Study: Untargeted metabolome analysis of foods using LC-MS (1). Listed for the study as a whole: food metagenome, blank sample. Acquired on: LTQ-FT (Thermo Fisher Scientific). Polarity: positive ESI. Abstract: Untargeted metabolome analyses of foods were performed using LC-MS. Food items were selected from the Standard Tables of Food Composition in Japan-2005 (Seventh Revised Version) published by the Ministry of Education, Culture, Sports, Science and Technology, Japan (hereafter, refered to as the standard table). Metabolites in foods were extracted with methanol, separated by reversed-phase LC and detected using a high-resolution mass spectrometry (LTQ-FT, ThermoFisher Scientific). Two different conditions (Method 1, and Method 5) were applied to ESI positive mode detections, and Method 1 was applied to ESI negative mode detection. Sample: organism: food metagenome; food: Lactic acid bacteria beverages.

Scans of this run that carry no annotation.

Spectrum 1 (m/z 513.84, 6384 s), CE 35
Product m/z	RelativeIntensity
491.425	7
483.263	36
476.218	22
467.840	40
454.804	11
453.774	100
342.001	6

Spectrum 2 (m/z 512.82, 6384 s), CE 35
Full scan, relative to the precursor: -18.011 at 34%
Product m/z	RelativeIntensity
503.503	8
498.351	13
493.848	14
491.844	13
476.142	5
475.459	8
471.758	11
470.256	8
469.107	3
468.222	13
466.737	100
453.768	95
452.023	2
438.225	2
434.228	2
399.852	2
338.197	3
287.001	5

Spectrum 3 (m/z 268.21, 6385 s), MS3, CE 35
Product m/z	RelativeIntensity
252.070	8
212.190	100
207.419	2
184.240	1
149.219	1
119.108	2

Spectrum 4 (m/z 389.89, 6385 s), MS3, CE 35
Product m/z	RelativeIntensity
364.873	10
363.936	34
363.321	23
347.110	50
346.242	46
319.858	5
302.717	8
301.808	78
284.969	12
283.770	100

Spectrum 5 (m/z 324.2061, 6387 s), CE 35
Product m/z	RelativeIntensity
308.946	1
305.932	2
304.210	2
301.930	4
288.299	2
268.183	100
257.796	3
252.821	1
251.849	1
221.924	2
212.259	4
148.833	4

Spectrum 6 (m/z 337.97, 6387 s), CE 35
Product m/z	RelativeIntensity
324.049	37
323.287	28
319.964	100
308.154	20
266.151	26
263.860	10
218.851	6

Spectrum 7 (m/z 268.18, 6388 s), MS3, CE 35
Product m/z	RelativeIntensity
252.304	2
213.258	3
212.209	100

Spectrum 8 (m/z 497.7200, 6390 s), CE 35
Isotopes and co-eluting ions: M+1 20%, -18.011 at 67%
Product m/z	RelativeIntensity
483.269	83
482.500	15
479.579	62
469.921	15
468.232	100
461.000	17
456.754	98
453.020	47
451.852	72
423.813	72
407.804	44
379.040	27

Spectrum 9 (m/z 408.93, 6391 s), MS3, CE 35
Product m/z	RelativeIntensity
380.798	2
364.063	2
318.942	100
290.909	2

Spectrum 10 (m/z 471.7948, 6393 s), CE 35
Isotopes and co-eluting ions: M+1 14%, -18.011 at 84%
Product m/z	RelativeIntensity
462.230	23
448.811	100
413.931	55
355.210	57

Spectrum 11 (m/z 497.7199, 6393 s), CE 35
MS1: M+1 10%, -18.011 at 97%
Product m/z	RelativeIntensity
483.851	34
483.075	26
479.908	40
478.279	31
469.752	15
465.168	100
453.484	48
412.935	16
409.777	37
380.937	18
377.967	22
226.116	27

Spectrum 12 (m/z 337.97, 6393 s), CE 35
Product m/z	RelativeIntensity
323.821	69
320.034	100
278.006	29
188.032	23

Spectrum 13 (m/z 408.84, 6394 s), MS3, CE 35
Product m/z	RelativeIntensity
363.828	2
318.881	100
274.870	6

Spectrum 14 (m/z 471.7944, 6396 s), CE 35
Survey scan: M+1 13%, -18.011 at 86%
Product m/z	RelativeIntensity
463.770	21
462.360	100
456.542	28
454.000	70
444.953	15
435.461	36

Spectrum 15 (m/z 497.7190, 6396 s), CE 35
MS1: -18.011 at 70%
Product m/z	RelativeIntensity
488.192	25
475.349	35
474.309	35
471.019	45
460.390	46
454.552	53
420.226	17
407.881	100

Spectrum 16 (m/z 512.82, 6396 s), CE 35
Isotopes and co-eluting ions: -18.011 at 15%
Product m/z	RelativeIntensity
503.321	32
498.250	15
489.414	18
485.460	34
484.459	5
478.263	7
470.961	8
468.794	13
466.888	100
453.959	68
453.133	4

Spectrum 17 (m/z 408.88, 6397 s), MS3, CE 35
Product m/z	RelativeIntensity
363.941	2
336.630	3
318.956	100
274.697	3

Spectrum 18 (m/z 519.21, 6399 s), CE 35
Product m/z	RelativeIntensity
500.697	97
482.725	100
296.829	37
271.839	36

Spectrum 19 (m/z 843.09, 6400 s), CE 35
Product m/z	RelativeIntensity
769.826	46
753.690	100
713.780	54

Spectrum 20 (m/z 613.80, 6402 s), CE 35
Product m/z	RelativeIntensity
599.333	85
593.120	22
591.299	100
576.925	30
576.141	45
573.072	13
567.591	23
537.830	12
523.640	81

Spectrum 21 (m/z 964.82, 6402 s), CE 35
Product m/z	RelativeIntensity
382.088	39
296.078	100

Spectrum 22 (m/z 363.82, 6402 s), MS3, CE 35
Product m/z	RelativeIntensity
336.623	3
319.881	100
318.849	92
291.823	4
273.844	8

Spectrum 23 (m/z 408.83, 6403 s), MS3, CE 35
Product m/z	RelativeIntensity
381.190	2
318.888	100
108.799	3

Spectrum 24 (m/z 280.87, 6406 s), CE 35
Product m/z	RelativeIntensity
265.304	100
262.940	100
249.138	8
239.950	8
220.977	6

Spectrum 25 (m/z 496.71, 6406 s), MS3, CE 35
Product m/z	RelativeIntensity
468.775	48
452.863	18
424.787	25
422.819	55
406.829	100

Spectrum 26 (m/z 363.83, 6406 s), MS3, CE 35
Product m/z	RelativeIntensity
336.209	2
320.986	2
319.865	100
318.953	71
291.833	1
273.944	3

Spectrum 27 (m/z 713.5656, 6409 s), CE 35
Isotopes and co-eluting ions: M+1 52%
Product m/z	RelativeIntensity
697.900	21
684.369	53
639.750	76
625.155	41
623.813	100
622.625	14
621.742	28

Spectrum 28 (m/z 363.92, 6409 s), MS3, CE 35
Product m/z	RelativeIntensity
319.846	100
318.894	78
291.878	26
273.773	3

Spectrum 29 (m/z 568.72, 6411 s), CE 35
Product m/z	RelativeIntensity
542.376	20
531.366	22
530.344	38
524.538	59
494.865	100
478.533	11

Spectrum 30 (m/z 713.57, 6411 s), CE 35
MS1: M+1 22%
Product m/z	RelativeIntensity
690.428	13
685.950	5
676.246	47
668.373	8
639.730	69
623.864	100

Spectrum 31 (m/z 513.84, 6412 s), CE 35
Product m/z	RelativeIntensity
499.027	21
494.983	3
491.211	9
485.491	32
477.114	17
471.676	19
468.064	12
466.891	6
454.959	7
453.921	100
452.043	3
207.266	4

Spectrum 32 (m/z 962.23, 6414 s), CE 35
Product m/z	RelativeIntensity
770.759	100

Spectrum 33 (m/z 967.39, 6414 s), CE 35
Product m/z	RelativeIntensity
877.635	49
851.274	100
501.530	24
492.057	25

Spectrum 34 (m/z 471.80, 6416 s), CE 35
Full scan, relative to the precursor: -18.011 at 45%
Product m/z	RelativeIntensity
458.801	88
444.516	100
230.526	53

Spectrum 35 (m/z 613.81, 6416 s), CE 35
Product m/z	RelativeIntensity
499.772	83
458.559	100

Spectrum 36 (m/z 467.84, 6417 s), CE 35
Product m/z	RelativeIntensity
452.424	23
425.582	6
408.925	100
364.069	14

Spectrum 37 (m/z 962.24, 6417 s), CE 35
Product m/z	RelativeIntensity
805.258	27
466.508	100
360.917	100
288.842	22

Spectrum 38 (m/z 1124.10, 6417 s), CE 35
Product m/z	RelativeIntensity
615.137	100

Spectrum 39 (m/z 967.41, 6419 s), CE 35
Product m/z	RelativeIntensity
498.754	100

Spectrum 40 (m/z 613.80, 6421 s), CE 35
Product m/z	RelativeIntensity
549.353	100
227.427	98

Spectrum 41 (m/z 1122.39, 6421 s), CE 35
Product m/z	RelativeIntensity
1119.070	47
451.627	100

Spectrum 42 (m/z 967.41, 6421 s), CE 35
Product m/z	RelativeIntensity
880.064	100
576.995	39
